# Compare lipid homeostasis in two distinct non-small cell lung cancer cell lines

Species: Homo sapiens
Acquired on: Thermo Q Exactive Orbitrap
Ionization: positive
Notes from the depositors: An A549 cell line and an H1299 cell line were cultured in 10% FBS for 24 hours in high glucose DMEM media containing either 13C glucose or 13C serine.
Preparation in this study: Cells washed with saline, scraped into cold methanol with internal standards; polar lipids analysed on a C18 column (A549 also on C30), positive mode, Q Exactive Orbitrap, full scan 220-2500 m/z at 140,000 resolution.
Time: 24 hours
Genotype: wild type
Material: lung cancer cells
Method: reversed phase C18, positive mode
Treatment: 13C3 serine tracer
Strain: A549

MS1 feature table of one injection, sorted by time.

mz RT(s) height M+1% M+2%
892.906 66 1.6e6 - -
577.011 66 1.5e6 32 45
672.941 66 1.5e6 - -
522.911 66 1.5e6 - -
836.946 66 1.4e6 - -
754.943 66 1.3e6 - -
562.036 66 1.2e6 - -
458.047 66 1.1e6 - -
476.947 66 1.1e6 - -
314.983 66 1.1e6 - -
804.960 66 9.1e5 - -
574.044 66 8.9e5 - -
637.959 66 8.8e5 - -
440.908 66 8.4e5 - -
624.020 66 8.3e5 - -
654.069 66 8.2e5 - -
604.914 66 8.1e5 - -
1064.986 66 7.6e5 - -
726.040 66 7.3e5 - -
741.018 66 7.2e5 - -
218.943 66 7.2e5 - -
558.951 66 6.9e5 - -
701.995 66 6.8e5 - -
719.964 66 6.5e5 - -
681.979 66 6.5e5 - -
413.005 66 6.4e5 - -
554.964 66 6.4e5 - -
422.074 66 6.2e5 - -
286.016 66 6.1e5 - -
589.963 66 5.8e5 - -
231.747 66 5.0e5 - -
696.957 66 4.9e5 - -
500.992 67 2.7e6 - -
254.983 67 2.2e6 - -
296.009 67 1.8e6 - -
582.995 67 1.7e6 - -
460.015 67 1.7e6 - -
356.046 67 1.5e6 - -
418.989 67 1.5e6 - -
628.958 67 1.4e6 - -
644.037 67 1.4e6 - -
642.029 67 1.1e6 - -
710.960 67 1.1e6 - -
495.008 67 1.1e6 - -
664.998 67 1.1e6 - -
747.001 67 1.0e6 - -
721.002 67 1.0e6 - -
620.046 67 1.0e6 - -
382.949 67 9.6e5 - -
596.000 67 9.4e5 - -
659.013 67 8.7e5 - -
619.992 67 8.7e5 - -
284.009 67 8.0e5 - -
478.022 67 7.5e5 - -
627.020 67 7.5e5 - -
435.971 67 7.1e5 - -
829.005 67 6.8e5 - -
538.043 67 6.5e5 - -
548.953 67 6.4e5 - -
572.883 67 6.3e5 - -
317.030 67 6.3e5 - -
706.023 67 5.8e5 - -
762.930 67 5.7e5 - -
540.050 67 5.7e5 - -
353.059 67 5.0e5 - -
225.035 67 4.8e5 - -
638.052 68 1.6e6 22 -
450.002 68 1.6e6 - -
555.000 68 1.3e6 - -
760.935 68 1.3e6 - -
678.932 68 1.3e6 - -
456.040 68 1.2e6 - -
622.053 68 1.1e6 - -
596.929 68 1.1e6 - -
226.045 68 1.0e6 - -
556.995 68 9.3e5 - -
390.010 68 9.0e5 - -
480.030 68 8.1e5 - -
654.887 68 6.5e5 - -
670.966 68 6.3e5 - -
696.988 68 6.1e5 - -
680.928 68 4.9e5 - -
241.003 68 4.7e5 - -
464.927 68 4.4e5 - -
614.955 68 4.1e5 - -
390.994 69 2.8e6 8 16
472.997 69 2.7e6 - -
613.006 69 2.6e6 45 -
284.993 69 2.6e6 - -
620.972 69 2.4e6 - -
695.010 69 1.4e6 69 -
300.967 69 1.3e6 - -
406.968 69 1.1e6 - -
638.998 69 1.0e6 - -
866.981 69 9.1e5 - -
588.962 69 7.6e5 - -
396.018 69 7.4e5 - -
370.036 69 6.3e5 - -
637.003 69 5.5e5 - -
590.994 69 5.2e5 - -
572.024 69 4.8e5 - -
516.922 69 4.2e5 - -
313.024 69 3.3e5 - -
265.112 69 3.3e5 - -
702.975 70 2.2e6 - -
456.965 70 2.1e6 - -
784.978 70 1.8e6 22 -
546.976 70 1.4e6 - -
308.933 70 1.3e6 - -
448.998 70 1.2e6 - -
374.962 70 1.2e6 - -
285.995 70 1.1e6 - -
308.991 70 9.7e5 - -
554.943 70 7.4e5 - -
392.017 70 7.1e5 - -
368.029 70 5.8e5 - -
283.048 70 5.2e5 - -
472.940 70 5.1e5 - -
718.947 70 4.6e5 - -
948.986 70 3.4e5 - -
242.962 71 2.6e6 - -
392.043 71 2.0e6 - -
344.984 71 1.4e6 - -
488.971 71 7.6e5 - -
508.990 71 7.0e5 - -
628.980 71 6.4e5 - -
324.965 71 4.1e5 - -
488.992 71 3.1e5 - -
562.951 71 3.0e5 - -
636.969 71 2.6e5 - -
407.992 71 2.2e5 - -
262.982 71 6.8e5 - -
258.936 71 5.2e5 - -
490.020 71 4.9e5 - -
496.958 71 4.2e5 - -
426.988 71 3.9e5 - -
360.958 71 3.4e5 - -
546.998 71 3.2e5 - -
332.952 71 2.6e5 - -
578.962 71 2.5e5 - -
408.017 71 2.5e5 - -
659.131 71 2.3e5 - -
326.014 72 7.4e5 - -
432.036 72 6.3e5 - -
498.008 72 4.1e5 - -
298.062 72 4.1e5 - -
346.047 72 3.9e5 - -
348.054 72 3.5e5 - -
514.039 72 3.3e5 - -
250.949 72 3.1e5 - -
635.142 72 2.6e5 - -
364.033 72 2.6e5 - -
209.012 72 2.2e5 - -
664.117 72 2.1e5 - -
222.988 72 2.0e5 - -
356.067 72 2.0e5 - -
244.011 73 8.6e5 - -
381.114 73 4.5e5 - -
637.149 73 3.7e5 - -
350.032 73 3.3e5 - -
344.059 73 2.6e5 - -
268.030 74 9.0e5 - -
374.106 74 6.0e5 - -
615.167 74 5.7e5 26 -
613.160 74 4.3e5 32 -
359.132 74 3.3e5 - -
396.088 74 3.0e5 - -
617.174 74 2.8e5 24 -
213.075 74 2.4e5 - -
222.030 75 2.7e6 5 -
232.155 75 5.6e5 - -
258.110 75 3.7e5 - -
261.131 76 1.1e6 10 -
358.185 76 5.3e5 11 -
389.122 76 4.3e5 - -
305.157 76 4.0e5 15 -
277.105 76 3.7e5 10 12
217.105 76 3.0e5 - -
321.131 76 2.8e5 - -
307.084 76 2.6e5 - -
476.307 76 2.5e5 24 -
210.110 76 2.2e5 - -
520.334 76 2.2e5 23 -
246.170 77 1.3e6 12 -
367.140 77 8.4e5 10 -
210.051 77 8.3e5 9 -
239.149 77 6.2e5 11 -
299.078 77 4.2e5 - -
226.024 77 3.6e5 - -
283.175 77 3.5e5 - -
227.079 77 3.4e5 15 -
432.281 77 2.4e5 21 -
205.098 77 2.0e5 - -
243.053 77 3.1e5 11 -
298.097 78 8.8e5 31 5
300.104 78 5.3e5 - -
302.110 78 4.8e5 8 -
301.107 78 2.4e5 - -
381.080 83 4.7e5 - -
403.159 84 2.4e5 - -
